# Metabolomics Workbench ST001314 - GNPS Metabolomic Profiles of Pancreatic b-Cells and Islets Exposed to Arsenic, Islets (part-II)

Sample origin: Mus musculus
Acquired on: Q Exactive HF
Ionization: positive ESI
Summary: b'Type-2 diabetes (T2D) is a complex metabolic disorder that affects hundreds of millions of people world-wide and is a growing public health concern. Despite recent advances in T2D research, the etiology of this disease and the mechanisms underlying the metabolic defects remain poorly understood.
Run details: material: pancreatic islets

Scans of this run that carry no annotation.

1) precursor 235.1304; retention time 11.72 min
peak_mz	abundance
56.9653	4
84.9597	7
90.9771	5
100.9910	13
119.0011	14
145.0175	13
163.0274	43
179.1088	7
181.0393	7
189.0433	39
203.0643	5
207.0537	100
225.0646	4
235.1306	81

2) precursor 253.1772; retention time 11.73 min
peak_mz	abundance
84.9599	15
90.9767	12
98.9843	16
160.9230	8
178.9333	4
188.9202	6
206.9274	20
208.9774	7
221.1032	4
221.1511	100
222.1529	3
224.9377	21
238.9448	18
240.9371	4

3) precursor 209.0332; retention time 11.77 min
peak_mz	abundance
84.9596	100
98.9864	6
100.9580	3
101.9862	2
102.9702	16
116.9975	3
120.9806	3
144.9904	10
149.0107	2
162.9595	2
162.9987	29
177.0090	6
181.0074	4

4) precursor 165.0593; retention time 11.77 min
peak_mz	abundance
84.9597	100
91.9392	3
102.9702	16
104.9481	12
104.9635	3
105.9650	3
106.9637	13
116.9858	7
120.0200	14
120.9808	5
121.0165	7
134.9964	8
138.0305	3
152.9692	3

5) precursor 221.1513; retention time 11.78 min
peak_mz	abundance
84.9595	21
90.9766	79
102.9702	4
106.0862	27
163.0273	3
172.1165	4
174.9945	3
175.0290	8
192.9820	11
203.0636	6
203.1443	4
206.9292	4
207.0090	7
221.1522	100

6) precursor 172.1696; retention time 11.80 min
peak_mz	abundance
80.9451	5
96.9626	10
98.9554	2
112.9667	3
116.9661	11
130.9817	13
131.9531	2
141.0022	3
144.9974	8
156.9973	6
158.0170	14
158.9635	3
159.0130	100
172.1697	11

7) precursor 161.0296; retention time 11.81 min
peak_mz	abundance
96.9375	17
97.0040	4
113.0187	14
114.9482	11
115.0144	100
119.0184	5
127.0344	42
129.0301	93
132.9582	18
133.0246	18
146.9721	15
147.0158	10
147.0404	13
159.0128	7

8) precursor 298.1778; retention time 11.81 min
peak_mz	abundance
84.9600	14
237.9106	8
251.9203	4
252.8941	4
253.8640	13
266.1424	16
269.9144	4
270.9068	9
271.8759	6
282.1410	5
283.9187	4
284.1526	100
285.1547	7
298.1747	21

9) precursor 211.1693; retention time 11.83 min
peak_mz	abundance
69.0700	25
80.9477	24
81.0699	42
83.0852	30
95.0855	80
97.0647	26
97.1010	31
109.1011	60
119.0855	29
133.1012	41
153.0544	29
175.1479	100
193.1587	45
211.1672	58

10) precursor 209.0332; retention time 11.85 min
peak_mz	abundance
84.9596	100
98.9865	6
100.9581	3
101.9860	2
102.9701	14
116.9999	3
120.9808	4
144.9904	11
149.0105	2
162.9597	2
162.9989	30
177.0095	5
181.0059	4

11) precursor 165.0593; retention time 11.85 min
peak_mz	abundance
84.9596	100
91.9389	3
102.9701	14
104.9483	13
104.9635	3
105.9651	3
106.9636	13
116.9857	7
120.0199	15
120.9806	6
121.0163	7
134.9962	7
138.0305	4
152.9698	3

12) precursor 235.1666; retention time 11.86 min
peak_mz	abundance
57.0699	5
84.9598	9
90.9769	4
100.9913	14
119.0015	14
145.0164	11
163.0275	41
172.1153	4
179.1066	8
181.0386	7
189.0435	38
203.0631	5
207.0537	100
225.0671	4

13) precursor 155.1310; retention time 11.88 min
peak_mz	abundance
60.0809	14
80.9929	3
90.9029	3
95.0082	6
99.0033	10
106.9436	14
108.9591	13
111.0231	2
113.0189	100
122.9750	3
123.0032	10
127.0347	11
140.9410	2
141.0135	55

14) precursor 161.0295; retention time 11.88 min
peak_mz	abundance
96.9377	16
97.0034	4
113.0188	15
114.9487	11
115.0146	100
119.0190	6
127.0346	45
129.0302	97
132.9586	17
133.0249	18
146.9725	16
147.0170	8
147.0411	11
159.0137	8

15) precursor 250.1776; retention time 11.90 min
peak_mz	abundance
84.9596	3
98.9843	10
174.9932	2
188.9691	9
192.9657	3
205.0094	6
205.9866	3
206.9791	21
218.9806	8
219.0526	3
220.9967	3
235.9959	3
236.9919	14
250.1791	100

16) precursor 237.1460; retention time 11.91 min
peak_mz	abundance
84.9603	15
90.9769	12
144.9928	5
163.0036	7
174.9571	5
190.9535	12
190.9981	19
192.9645	20
204.9652	11
205.0138	13
206.9831	7
208.9614	20
222.9757	32
237.1491	100

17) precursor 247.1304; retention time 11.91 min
peak_mz	abundance
84.9596	27
158.9277	31
176.9382	15
182.9017	18
184.9122	13
189.0161	13
200.9478	16
204.9336	19
219.0247	22
219.0905	27
232.9267	61
233.0432	25
237.1013	12
247.1276	100

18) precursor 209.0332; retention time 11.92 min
peak_mz	abundance
84.9596	100
98.9865	6
100.9585	3
102.9702	14
116.9982	2
120.9810	3
144.9902	12
149.0118	2
162.9986	28
177.0103	6
181.0077	4

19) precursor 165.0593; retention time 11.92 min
peak_mz	abundance
84.9596	100
91.9393	3
102.9702	16
104.9484	13
104.9636	3
105.9649	3
106.9637	14
116.9858	7
120.0200	15
120.9808	5
121.0165	8
134.9964	8
138.0305	3
152.9697	3

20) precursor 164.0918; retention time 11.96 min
peak_mz	abundance
72.9371	22
74.9527	18
88.9684	38
90.9477	22
99.9351	56
101.0083	28
104.9633	100
105.9348	16
117.9458	52
119.0189	80
122.9738	17
131.9613	18
132.9583	31
150.9688	23

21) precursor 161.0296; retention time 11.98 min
peak_mz	abundance
96.9376	16
97.0041	4
113.0188	14
114.9483	10
115.0145	100
119.0187	6
127.0345	41
129.0302	94
132.9583	16
133.0249	19
146.9726	15
147.0166	9
147.0407	12
159.0136	6

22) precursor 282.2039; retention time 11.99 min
peak_mz	abundance
84.9595	5
119.0851	4
159.0123	3
197.8929	3
219.1779	4
221.9067	4
235.9093	3
236.9215	11
250.1774	100
250.2359	5
251.1804	6
253.8797	4
254.9313	6
282.2075	84

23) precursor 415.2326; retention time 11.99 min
peak_mz	abundance
55.0543	13
67.0543	5
83.0856	19
90.9761	6
97.1011	62
107.0849	15
125.0958	95
135.0792	6
153.0906	10
171.1004	11
189.1117	85
227.1278	37
397.2199	11
415.2354	100

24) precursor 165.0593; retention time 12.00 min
peak_mz	abundance
84.9596	100
91.9392	3
102.9701	15
104.9481	14
104.9635	3
105.9647	3
106.9636	14
116.9857	7
120.0199	16
120.9806	5
121.0163	8
134.9963	8
138.0303	4
152.9693	3

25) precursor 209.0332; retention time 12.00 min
peak_mz	abundance
84.9596	100
98.9867	6
100.9582	4
101.9858	2
102.9701	15
116.9978	3
120.9808	4
144.9904	10
149.0125	2
162.9593	2
162.9988	30
177.0108	5
181.0058	4

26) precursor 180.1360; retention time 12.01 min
peak_mz	abundance
84.9597	100
102.9702	15
116.9858	9
120.9808	4
134.9964	10

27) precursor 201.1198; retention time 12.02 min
peak_mz	abundance
93.9355	12
106.9434	56
108.9592	79
113.0712	8
122.9748	8
124.9522	10
136.9538	19
144.9965	10
154.9646	95
159.0129	24
168.9813	14
172.9760	17
187.0199	21
201.1227	100

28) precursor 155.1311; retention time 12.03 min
peak_mz	abundance
60.0809	14
80.9923	3
90.9030	3
95.0082	5
99.0031	10
106.9432	13
108.9591	14
113.0187	100
122.9289	2
122.9749	3
123.0030	9
127.0344	11
140.9416	2
141.0133	56

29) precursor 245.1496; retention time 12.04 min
peak_mz	abundance
157.0971	9
183.9121	28
185.9281	3
198.9849	5
199.9431	8
201.9228	13
203.9375	7
213.9588	9
217.0322	4
217.9536	18
219.9342	4
231.0508	5
231.9694	10
245.1501	100

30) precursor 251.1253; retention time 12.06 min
peak_mz	abundance
84.9598	11
98.9842	52
174.9556	10
188.9699	42
192.9660	14
205.0098	37
205.1201	60
206.9795	100
218.9823	36
219.0507	15
220.9962	13
222.9798	8
236.9917	66
251.1221	83

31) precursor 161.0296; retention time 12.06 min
peak_mz	abundance
96.9376	17
97.0034	3
113.0187	15
114.9483	11
115.0145	100
119.0159	6
127.0345	46
129.0301	98
132.9584	18
133.0248	20
146.9726	15
147.0159	10
147.0408	12
159.0123	7

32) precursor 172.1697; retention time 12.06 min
peak_mz	abundance
80.9450	5
96.9626	10
98.9553	2
112.9672	3
116.9660	10
130.9817	13
141.0021	2
144.9973	8
156.9972	6
158.0170	15
158.9639	4
159.0129	100
159.9845	2
172.1697	8

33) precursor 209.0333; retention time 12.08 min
peak_mz	abundance
84.9596	100
98.9865	7
100.9586	3
101.9861	2
102.9701	15
116.9976	3
120.9811	4
144.9902	11
149.0116	2
162.9595	2
162.9984	29
177.0097	6
181.0052	4

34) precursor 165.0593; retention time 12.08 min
peak_mz	abundance
84.9596	100
91.9390	3
102.9701	14
104.9481	15
104.9635	3
105.9650	3
106.9636	15
116.9856	7
120.0199	17
120.9806	5
121.0164	8
134.9963	7
138.0303	4
152.9699	3

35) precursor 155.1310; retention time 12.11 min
peak_mz	abundance
60.0809	14
80.9924	3
90.9032	3
95.0081	6
99.0032	10
106.9435	14
108.9590	14
113.0188	100
122.9746	3
123.0032	9
124.9544	2
127.0344	10
140.9419	2
141.0134	55

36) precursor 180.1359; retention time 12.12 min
peak_mz	abundance
84.9596	100
102.9701	15
116.9857	9
120.9807	4
134.9962	10

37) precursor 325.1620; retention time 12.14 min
peak_mz	abundance
56.9651	3
84.9592	1
130.9827	3
148.9942	5
167.0050	3
279.0211	4
280.9988	2
297.0313	36
298.0316	4
299.0107	5
311.0471	3
315.0422	12
317.0207	2
325.1613	100

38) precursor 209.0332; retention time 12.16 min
peak_mz	abundance
57.0702	2
84.9596	100
98.9865	7
100.9583	3
102.9700	10
116.9975	2
135.0808	2
144.9900	15
153.0905	3
162.9976	22
177.0101	3
181.0056	2
193.1222	9
194.1302	2

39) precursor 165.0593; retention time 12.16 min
peak_mz	abundance
84.9596	100
91.9391	4
102.0092	3
102.9701	14
104.9481	15
105.9648	4
106.9636	15
116.9857	7
120.0199	18
120.9806	5
121.0164	8
134.9963	7
138.0303	4
152.9691	4

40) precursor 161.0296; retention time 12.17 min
peak_mz	abundance
96.9375	15
97.0043	4
113.0189	13
114.9486	11
115.0145	100
119.0156	6
127.0345	43
129.0302	95
132.9584	15
133.0249	17
146.9723	16
147.0170	8
147.0409	11
159.0128	6

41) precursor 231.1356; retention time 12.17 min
peak_mz	abundance
84.9597	17
169.0113	4
173.0048	6
174.1278	4
184.9745	4
185.0060	6
187.0190	11
198.9873	17
199.0217	18
199.1071	10
202.9629	8
203.0171	19
217.0323	41
231.1332	100

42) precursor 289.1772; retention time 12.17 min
peak_mz	abundance
84.9595	8
90.9765	30
200.9183	2
214.9341	1
220.9340	15
224.9165	2
229.0723	2
242.9292	24
243.0931	1
243.9306	2
256.9434	4
260.9355	6
274.9537	2
289.1800	100

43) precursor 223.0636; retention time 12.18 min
peak_mz	abundance
73.0467	3
84.9592	3
91.0571	3
145.9659	5
149.0235	4
163.0272	3
163.9772	2
177.9662	5
191.0237	2
191.1029	2
192.9833	2
207.0317	16
209.0106	16
223.0631	100

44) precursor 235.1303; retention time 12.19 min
peak_mz	abundance
56.9650	2
84.9589	3
90.9756	2
100.9908	5
119.0012	4
145.0173	4
163.0273	13
172.1156	2
179.1048	2
189.0092	2
189.0438	13
207.0101	2
207.0537	31
235.1286	100

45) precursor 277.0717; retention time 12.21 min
peak_mz	abundance
84.9601	4
88.0755	2
89.0788	2
90.9768	2
93.0699	2
165.0488	5
173.0794	3
213.0426	2
231.0558	3
248.9381	5
259.2697	2
262.9296	4
262.9873	2
277.0732	100

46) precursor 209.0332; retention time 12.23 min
peak_mz	abundance
84.9596	100
98.9864	6
100.9581	3
102.9700	13
117.0011	3
120.9806	3
144.9904	14
149.0121	2
162.9593	3
162.9986	29
177.0083	5
181.0060	4

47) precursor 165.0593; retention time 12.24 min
peak_mz	abundance
84.9596	100
91.9393	4
102.9702	14
104.9484	15
104.9635	3
105.9649	4
106.9637	16
116.9858	8
120.0200	18
120.9806	5
121.0164	9
134.9963	7
138.0303	4
152.9701	4

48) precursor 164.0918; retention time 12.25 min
peak_mz	abundance
72.9371	23
74.9527	18
88.9683	38
90.9477	24
99.9350	61
101.0082	28
104.9633	100
105.9347	16
117.9458	54
119.0189	79
122.9738	16
131.9612	20
132.9582	31
150.9687	25

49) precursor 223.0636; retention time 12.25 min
peak_mz	abundance
73.0467	3
84.9593	3
145.9673	3
149.0242	3
163.0273	3
177.9674	4
191.0013	2
191.1027	2
195.9792	2
207.0318	36
208.0335	3
209.0117	25
210.0164	2
223.0634	100

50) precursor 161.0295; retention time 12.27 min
peak_mz	abundance
96.9377	16
97.0039	4
113.0188	15
114.9488	10
115.0146	100
119.0188	5
127.0345	43
129.0302	93
132.9587	16
133.0246	17
146.9727	15
147.0169	9
147.0411	11
159.0132	6

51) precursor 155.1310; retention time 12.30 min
peak_mz	abundance
60.0809	16
80.9927	3
90.9031	3
95.0081	5
99.0032	10
106.9434	16
108.9590	16
113.0188	100
122.9744	3
123.0031	9
124.9544	3
127.0343	12
140.9410	3
141.0134	55

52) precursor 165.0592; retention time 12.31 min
peak_mz	abundance
84.9596	100
91.9392	4
102.9701	15
104.9480	16
104.9634	3
105.9647	4
106.9636	16
116.9856	7
120.0199	18
120.9806	6
121.0164	9
134.9962	8
138.0304	5
152.9691	3

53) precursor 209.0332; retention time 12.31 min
peak_mz	abundance
84.9596	100
98.9865	7
100.9584	3
102.9701	14
116.9974	3
120.9807	3
144.9900	11
149.0112	2
162.9586	2
162.9975	28
177.0107	6
181.0054	3

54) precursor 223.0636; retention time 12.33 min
peak_mz	abundance
73.0467	4
84.9596	4
127.9559	3
145.0177	2
145.9655	5
149.9603	2
163.0273	3
177.9669	6
177.9967	2
207.0323	31
208.0332	2
209.0116	24
210.0150	2
223.0628	100

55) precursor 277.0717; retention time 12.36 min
peak_mz	abundance
69.0697	1
84.9588	3
107.0856	1
123.0811	1
149.0240	1
165.0495	1
230.9236	1
231.0558	2
260.2747	1
262.9261	2
262.9833	2
277.0715	100

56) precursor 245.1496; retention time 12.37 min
peak_mz	abundance
157.0969	8
183.9121	19
185.9276	3
189.0480	8
198.9855	3
199.9434	6
201.9224	9
203.9385	5
213.9589	5
217.9540	11
219.9322	3
231.0503	4
231.9697	6
245.1514	100

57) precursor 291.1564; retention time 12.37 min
peak_mz	abundance
84.9599	19
88.0215	80
231.0910	7
244.9239	10
245.0705	12
248.9420	14
258.1604	14
259.1232	8
261.8894	20
262.9327	5
263.0799	5
276.9460	6
277.9201	17
291.1534	100

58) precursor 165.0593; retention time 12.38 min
peak_mz	abundance
84.9596	100
91.9389	4
102.9702	15
104.9483	17
104.9635	4
105.9649	4
106.9637	17
116.9858	7
120.0200	19
120.9807	5
121.0164	9
134.9963	7
138.0304	5
152.9693	4

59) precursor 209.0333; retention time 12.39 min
peak_mz	abundance
84.9597	100
98.9865	6
100.9582	4
102.9701	14
117.0012	3
120.9809	3
144.9904	12
149.0124	3
162.9595	2
162.9990	27
177.0098	6
181.0031	3

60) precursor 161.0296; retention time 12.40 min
peak_mz	abundance
96.9376	16
97.0039	3
113.0189	14
114.9483	10
115.0145	100
119.0153	5
127.0344	41
129.0301	98
132.9584	16
133.0249	19
146.9723	15
147.0159	9
147.0406	12
159.0132	5

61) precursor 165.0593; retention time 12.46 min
peak_mz	abundance
84.9596	100
91.9392	4
102.9702	16
104.9481	16
104.9634	4
105.9649	4
106.9637	17
116.9857	7
120.0200	20
120.9806	7
121.0163	9
134.9963	8
138.0303	5
152.9691	4

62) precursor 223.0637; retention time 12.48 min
peak_mz	abundance
73.0467	3
84.9594	4
91.0572	2
145.9664	5
149.0229	3
149.9605	2
159.9831	2
163.0276	3
163.9773	2
177.9670	6
207.0310	21
209.0112	18
217.1136	2
223.0627	100

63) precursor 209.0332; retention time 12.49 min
peak_mz	abundance
84.9596	100
98.9866	5
100.9582	3
102.9702	15
116.9979	2
120.9808	3
144.9900	10
149.0122	2
162.9591	2
162.9984	28
177.0107	6
181.0059	4

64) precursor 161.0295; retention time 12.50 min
peak_mz	abundance
96.9375	15
97.0038	4
113.0188	15
114.9486	10
115.0145	100
119.0189	5
127.0345	44
129.0302	100
132.9585	16
133.0247	19
146.9730	15
147.0165	9
147.0410	14
159.0128	4

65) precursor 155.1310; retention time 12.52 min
peak_mz	abundance
60.0809	17
80.9927	3
90.9034	3
95.0082	6
99.0033	10
106.9434	16
108.9590	16
113.0188	100
122.9743	3
123.0032	9
124.9536	3
127.0344	11
140.9393	3
141.0134	56

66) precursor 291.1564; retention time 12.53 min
peak_mz	abundance
56.9650	15
71.9515	4
72.9594	3
84.9599	9
176.0814	8
213.0796	18
231.0908	58
243.2504	5
245.1121	9
248.9446	5
249.1021	15
261.8893	7
277.9192	5
291.1547	100

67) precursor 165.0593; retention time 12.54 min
peak_mz	abundance
70.9801	4
84.9596	100
91.9393	4
102.0091	4
102.9701	13
104.9483	17
105.9650	4
106.9636	18
116.9856	8
120.0199	20
120.9806	5
121.0163	9
134.9963	7
138.0302	4

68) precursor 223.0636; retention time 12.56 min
peak_mz	abundance
73.0466	3
84.9596	4
127.9560	3
145.9667	8
149.0230	5
163.0282	5
163.9773	5
177.9672	5
187.1491	2
191.0205	5
207.0321	19
209.0107	17
210.0176	3
223.0627	100

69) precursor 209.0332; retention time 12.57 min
peak_mz	abundance
84.9597	100
98.9867	6
100.9582	4
102.9702	14
120.9816	3
144.9901	10
149.0113	2
162.9590	2
162.9981	28
177.0107	6
181.0060	4

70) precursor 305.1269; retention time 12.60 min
peak_mz	abundance
55.9347	13
56.9650	16
72.9371	13
84.9596	46
90.9477	16
195.0690	12
213.0794	81
227.0966	13
231.0900	100
241.0740	25
245.1112	14
249.0996	14
259.0843	37
273.0952	12

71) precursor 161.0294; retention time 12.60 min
peak_mz	abundance
96.9375	14
97.0039	4
113.0187	15
114.9481	10
115.0145	100
119.0159	6
127.0344	46
129.0301	99
132.9586	15
133.0249	20
146.9727	16
147.0156	9
147.0403	13
159.0126	4

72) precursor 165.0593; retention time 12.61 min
peak_mz	abundance
84.9596	100
91.9393	4
102.0092	4
102.9701	14
104.9483	18
105.9651	4
106.9636	18
116.9857	7
120.0199	21
120.9806	5
121.0163	10
134.9962	7
138.0304	5
152.9692	4

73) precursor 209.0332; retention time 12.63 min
peak_mz	abundance
84.9596	100
93.0696	2
98.9864	5
100.9581	3
102.9701	15
116.9979	2
120.9807	3
135.1164	3
144.9903	10
149.1329	2
162.9594	3
162.9987	27
177.0082	5
181.0053	4

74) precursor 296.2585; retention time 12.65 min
peak_mz	abundance
67.0540	18
81.0701	30
84.9595	27
95.0853	33
109.1012	21
133.1015	15
135.1164	15
153.1276	23
225.8836	17
261.2211	21
264.1933	17
268.9110	18
279.2317	100
281.9103	16

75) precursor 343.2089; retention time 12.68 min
peak_mz	abundance
84.9596	74
102.9699	8
149.0592	15
223.0266	6
241.0385	22
259.0476	7
279.0523	11
297.0642	88
297.8747	4
298.0685	6
311.0845	11
315.0750	17
315.8842	10
343.2100	100

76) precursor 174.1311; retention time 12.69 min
peak_mz	abundance
98.9594	21
114.9644	4
117.9663	3
118.0680	9
131.9821	4
132.0818	10
132.9788	3
142.9501	4
157.9975	3
159.0154	5
160.0141	38
160.9623	5
161.0101	20
174.1292	100

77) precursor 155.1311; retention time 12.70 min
peak_mz	abundance
60.0809	18
80.9927	3
90.9033	4
95.0081	6
99.0032	10
106.9434	16
108.9589	16
113.0188	100
122.9295	2
122.9746	4
123.0032	9
127.0344	12
140.9418	3
141.0134	56

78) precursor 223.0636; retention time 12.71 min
peak_mz	abundance
84.9594	6
145.9662	11
149.0231	6
149.9615	6
163.0267	10
163.9771	10
177.9633	11
177.9941	6
191.0257	7
191.1042	4
195.9748	4
207.0312	20
209.0106	13
223.0621	100

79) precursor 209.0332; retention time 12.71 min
peak_mz	abundance
84.9596	100
98.9864	5
100.9584	3
102.9701	14
116.9973	3
120.9808	3
144.9898	9
149.0107	2
162.9588	2
162.9966	26
177.0085	6
181.0048	4

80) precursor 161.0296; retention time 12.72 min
peak_mz	abundance
96.9376	12
97.0038	4
113.0187	14
114.9482	9
115.0144	99
119.0160	6
127.0344	45
129.0301	100
132.9583	15
133.0248	19
146.9727	14
147.0167	7
147.0407	12
159.0132	4

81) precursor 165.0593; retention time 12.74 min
peak_mz	abundance
84.9596	100
91.9395	5
95.0490	6
102.9702	14
104.9480	19
104.9634	4
106.9637	20
116.9858	8
120.0200	23
120.9809	5
121.0161	10
134.9964	7
138.0304	5
152.9690	4

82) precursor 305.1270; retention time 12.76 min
peak_mz	abundance
56.9651	5
84.9595	20
86.9744	4
114.9701	25
132.9806	36
150.9913	36
160.9756	78
165.0071	5
169.0021	6
178.9861	100
193.0017	13
196.9955	5
273.0983	3
291.1051	8

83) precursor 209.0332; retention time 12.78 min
peak_mz	abundance
84.9596	100
98.9864	5
100.9582	4
102.9702	14
116.9975	3
120.9803	3
144.9899	9
149.0114	2
162.9592	3
162.9979	28
177.0092	6
181.0067	4

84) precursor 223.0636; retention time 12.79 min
peak_mz	abundance
84.9595	11
127.9557	5
145.9662	21
149.0235	11
149.9621	6
163.0276	13
163.9766	17
177.9631	17
177.9938	6
191.0247	13
191.1041	6
207.0324	22
209.0102	14
223.0616	100

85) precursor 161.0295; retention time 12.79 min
peak_mz	abundance
96.9375	15
97.0039	5
113.0187	13
114.9486	9
115.0145	100
119.0158	5
127.0345	41
129.0302	96
132.9587	11
133.0248	14
146.9732	14
147.0155	9
147.0406	11
159.0130	4

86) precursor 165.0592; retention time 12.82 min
peak_mz	abundance
84.9596	100
91.9393	5
102.0092	4
102.9701	14
104.9482	19
105.9650	4
106.9636	20
116.9857	7
120.0199	24
120.9806	5
121.0162	11
134.9963	7
138.0303	5
152.9691	5

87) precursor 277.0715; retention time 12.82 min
peak_mz	abundance
84.9594	5
123.0796	3
135.1168	2
140.1389	5
173.0767	3
231.0492	4
231.0952	4
235.1703	3
248.9310	4
249.9342	3
262.9273	5
262.9829	4
263.9415	2
277.0703	100

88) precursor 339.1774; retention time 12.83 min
peak_mz	abundance
83.0109	1
84.9588	1
144.9977	3
163.0086	4
180.0347	8
181.0192	3
221.0745	14
293.0332	2
307.1802	8
311.0465	17
311.1712	2
329.0530	5
330.0480	1
339.1737	100

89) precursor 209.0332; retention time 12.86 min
peak_mz	abundance
84.9596	100
98.9862	5
100.9581	4
102.9702	12
116.9854	2
120.9809	2
144.9898	12
162.9589	3
162.9969	25
177.0093	5
181.0042	3

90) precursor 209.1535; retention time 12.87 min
peak_mz	abundance
84.9595	76
98.9866	4
100.9581	3
102.9700	10
116.9974	2
120.9809	2
144.9897	8
149.0118	2
162.9585	2
162.9964	19
177.0105	4
181.0062	3
209.1531	100

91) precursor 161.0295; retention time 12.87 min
peak_mz	abundance
96.9375	16
97.0042	3
113.0187	14
114.9484	9
115.0144	100
119.0190	5
127.0344	42
129.0301	99
132.9586	12
133.0250	17
146.9729	14
147.0165	8
147.0408	11
159.0131	4
